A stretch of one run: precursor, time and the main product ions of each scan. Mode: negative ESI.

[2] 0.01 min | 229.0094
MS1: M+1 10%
229.0091|100

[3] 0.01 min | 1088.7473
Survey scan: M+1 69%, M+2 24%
197.1286|100
143.1182|66
155.0815|54
628.5096|42
368.9477|41
1062.7939|38
236.1848|37
197.8550|37

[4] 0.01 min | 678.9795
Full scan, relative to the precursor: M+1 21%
166.9924|100
60.9878|32
496.0329|21
275.0999|19
80.9795|18
121.9667|18

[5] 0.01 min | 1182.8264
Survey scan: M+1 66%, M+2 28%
302.1895|100
99.8821|41
889.0330|39
164.0258|34

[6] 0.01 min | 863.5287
213.0140|100
60.9809|51
60.9839|43
113.8599|35
757.5386|33
341.9249|33
676.7538|31

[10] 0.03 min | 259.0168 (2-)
259.0174|100
213.0140|29
143.0107|9
239.0128|8
211.0162|3
163.0161|3
221.8409|3
218.9860|2
60.9831|2
223.8391|2
217.9214|2
192.9887|2
76.2335|2
196.3752|1
133.1723|1
242.9802|1
222.8430|1
212.9489|1
78.6727|1
122.6562|1
107.8082|1
103.9223|1
89.5320|1
121.2755|1

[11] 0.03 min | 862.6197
213.0153|100
77.8910|84
150.0514|75
261.0652|71
104.8682|71

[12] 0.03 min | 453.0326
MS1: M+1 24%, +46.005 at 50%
453.0338|100
213.0135|47
217.0418|32
143.0108|25
217.0657|21
239.0103|10
94.9980|9

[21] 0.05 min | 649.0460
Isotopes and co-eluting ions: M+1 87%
649.0467|100
215.0993|73
215.1259|40
435.0215|26
60.8990|21
628.1481|16
465.4884|14
81.1110|14
156.9988|13

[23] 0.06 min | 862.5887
213.0134|100
505.3317|49
82.8861|46
108.0660|46
223.9080|42

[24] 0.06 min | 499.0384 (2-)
215.3113|100
453.0335|70
302.2343|26
60.8601|15
147.0988|14
243.9626|14
80.2315|13
58.0742|13
221.3653|13
67.5111|12
56.0297|11
67.4541|11

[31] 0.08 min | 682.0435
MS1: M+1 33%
217.9811|100
453.0326|82
183.9495|32
213.0153|28

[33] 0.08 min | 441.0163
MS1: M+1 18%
441.0164|100
60.9874|15
181.1880|7
299.0927|6
228.1147|6

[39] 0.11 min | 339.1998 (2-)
339.1997|100
183.0113|10
217.1584|10
217.1832|8
60.6988|6
102.9482|5
146.9379|4
192.9310|4
192.0452|4
70.6105|4
125.5103|3

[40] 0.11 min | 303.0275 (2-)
257.0212|100
282.9808|32
60.9835|22
258.2466|14
60.9864|13
216.9880|13
74.4237|12
178.8103|12
63.4250|12
213.6936|12
164.5688|11
133.6845|11
178.8306|11

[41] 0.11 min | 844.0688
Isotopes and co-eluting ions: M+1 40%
60.9829|100
60.9798|69
235.8916|58
502.9556|56
301.0047|55
478.9989|54
102.9330|51
193.1213|49

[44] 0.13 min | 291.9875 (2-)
228.0251|100
291.9871|92
217.3248|10
60.6890|4

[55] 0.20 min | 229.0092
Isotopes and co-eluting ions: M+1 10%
229.0090|100

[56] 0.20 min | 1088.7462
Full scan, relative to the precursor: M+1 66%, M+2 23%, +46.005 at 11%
143.1180|100
197.1294|95
706.1934|73
155.0822|72
893.6152|61
650.6553|45
359.1152|45
512.4411|45
131.1000|42
250.2798|41

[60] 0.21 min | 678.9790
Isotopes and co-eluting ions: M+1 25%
166.9922|100
302.2360|55
60.9822|54
60.9853|38
282.3025|34
678.9729|34
115.9841|25
73.0024|23

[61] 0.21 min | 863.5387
217.9243|100
213.0146|57
546.1616|30
761.6371|29
189.7967|26
97.9923|20

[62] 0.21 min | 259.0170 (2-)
259.0170|100
213.0138|26
143.0102|10
217.3197|6
239.0118|6
211.0151|4
192.9895|3
60.6905|2
163.0171|1
140.0398|1
113.2696|1
154.1155|1

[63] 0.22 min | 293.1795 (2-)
293.1792|100
96.9589|54
229.0280|4
193.1591|3
302.2351|3
217.2925|2

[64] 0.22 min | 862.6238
60.9804|100
213.0133|93
243.0939|65
267.1031|63
60.9834|63
430.3699|62

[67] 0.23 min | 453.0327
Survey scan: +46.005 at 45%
453.0343|100
213.0141|51
215.1211|46
215.0946|32
143.0104|26
60.9005|24
302.2328|16
249.1030|10
339.9297|9
446.8094|9

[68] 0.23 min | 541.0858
497.0951|100
213.0143|77
217.0511|54
518.4725|17
177.1070|13
89.8803|13

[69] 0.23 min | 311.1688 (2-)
311.1686|100
183.0116|9
60.9861|3
136.9090|3
290.9848|3
60.9830|2
148.8203|2
206.2531|2
111.3414|2
63.7079|2
184.0200|2
124.5373|2
53.8585|1

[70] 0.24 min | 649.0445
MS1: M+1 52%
649.0433|100
60.9808|26
435.0220|26
331.4113|16
155.0025|15
338.8824|14

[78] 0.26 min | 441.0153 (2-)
441.0161|100
218.9409|16
292.4361|6
60.6336|6
249.3352|6
60.6306|6
181.9931|6
123.4474|6
339.6662|5
161.4503|5
151.7995|5
85.6597|5
116.3927|5
102.8824|5

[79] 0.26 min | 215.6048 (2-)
125.8723|100
157.8622|34
122.8930|33
186.8963|30
218.9178|15
166.9920|14
194.9864|11
188.1462|11
67.4551|10
95.0398|9

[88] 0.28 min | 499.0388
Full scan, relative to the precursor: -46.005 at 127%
453.0317|100
302.1923|28
60.9838|23
60.9869|23
324.1399|18
213.0113|18
147.1876|18

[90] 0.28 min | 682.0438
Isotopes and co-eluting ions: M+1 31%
453.0289|100
60.9820|79
213.0128|49
326.6984|39
99.0814|36
77.0530|32

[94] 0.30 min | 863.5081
217.1578|100
217.1825|55
213.0164|53
364.4102|41
770.4793|40
134.9451|36

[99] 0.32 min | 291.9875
228.0251|100
291.9872|97
217.3378|9

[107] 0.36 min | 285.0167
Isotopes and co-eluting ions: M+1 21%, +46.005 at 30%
257.0215|100
264.9881|17
244.9838|12
237.1137|9
224.8831|9
237.0880|9

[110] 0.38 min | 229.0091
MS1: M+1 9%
229.0090|100

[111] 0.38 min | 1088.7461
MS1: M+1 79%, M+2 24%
197.1295|100
155.0813|71
302.2378|70
257.1591|45
893.6354|43
186.1244|40
250.9430|36

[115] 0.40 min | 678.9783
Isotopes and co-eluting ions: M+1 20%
166.9921|100
60.9831|40
60.9862|29
275.2178|25
290.1872|23
529.0516|20
58.9322|19

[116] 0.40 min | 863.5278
217.3151|100
213.0135|51
60.6931|33
255.2203|33
262.4703|28
208.6006|27
66.6150|26

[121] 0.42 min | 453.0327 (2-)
453.0347|100
215.1133|55
213.0150|41
60.9005|19
143.0103|16
146.0884|9
363.6373|8
177.3435|8
63.6267|7
129.1352|7
70.0451|7

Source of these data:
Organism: Mus musculus
Instrument: Thermo Q Exactive HF-X Orbitrap
Study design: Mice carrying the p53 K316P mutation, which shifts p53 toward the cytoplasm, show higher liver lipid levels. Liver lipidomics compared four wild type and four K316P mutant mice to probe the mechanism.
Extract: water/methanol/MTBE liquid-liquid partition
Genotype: p53 K316P mutant
Method: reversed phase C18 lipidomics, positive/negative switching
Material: liver
Strain: C57BL/6J
Data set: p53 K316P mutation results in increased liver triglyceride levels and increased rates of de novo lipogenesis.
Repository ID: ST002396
